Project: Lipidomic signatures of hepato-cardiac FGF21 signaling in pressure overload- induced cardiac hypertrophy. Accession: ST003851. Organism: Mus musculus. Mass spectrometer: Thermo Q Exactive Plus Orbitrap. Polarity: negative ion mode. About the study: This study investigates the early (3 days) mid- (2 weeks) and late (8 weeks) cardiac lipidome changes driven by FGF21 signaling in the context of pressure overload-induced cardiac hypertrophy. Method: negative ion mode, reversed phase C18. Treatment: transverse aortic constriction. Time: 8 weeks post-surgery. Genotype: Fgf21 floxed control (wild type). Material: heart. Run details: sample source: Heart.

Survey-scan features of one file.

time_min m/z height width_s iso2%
15.51 219.8780 1.5e5 37 -
15.51 176.8866 9.4e4 9 -
15.51 369.0361 8.4e4 83 -
15.51 232.9296 6.2e4 20 -
15.51 575.0531 6.0e4 44 -
15.51 238.9321 5.8e4 14 -
15.52 158.8919 3.1e5 16 -
15.52 163.8865 1.5e5 17 -
15.52 301.0119 6.4e4 30 -
15.52 627.0291 6.1e4 47 -
15.53 230.9880 6.7e4 13 -
15.53 274.9959 5.7e4 40 -
15.54 176.8583 3.3e5 3 -
15.54 497.0246 9.7e4 91 -
15.54 245.0041 7.4e4 22 -
15.54 335.0141 6.4e4 56 -
15.55 1425.9819 1.4e5 7 39
15.55 571.0411 6.0e4 22 -
15.56 307.0024 7.2e4 67 -
15.57 465.0180 9.6e4 66 -
15.57 579.0280 8.2e4 73 -
15.57 367.0206 5.9e4 34 -
15.58 565.0491 7.6e4 110 -
15.58 641.0451 6.6e4 143 -
15.58 541.0508 5.8e4 9 -
15.59 245.0040 7.9e4 6 -
15.59 551.0334 6.9e4 35 -
15.60 569.0245 6.7e4 73 -
15.60 194.9878 6.6e4 68 -
15.60 194.0814 6.1e4 73 -
15.61 1478.0125 3.3e5 7 44
15.61 633.0375 7.3e4 84 -
15.62 481.0300 6.9e4 10 -
15.63 230.9881 7.0e4 7 -
15.63 399.0267 6.0e4 7 -
15.63 449.0237 5.7e4 78 -
15.64 341.0041 1.1e5 144 -
15.64 295.0013 6.0e4 9 -
15.66 332.8559 6.7e4 68 -
15.67 247.8988 8.2e4 5 -
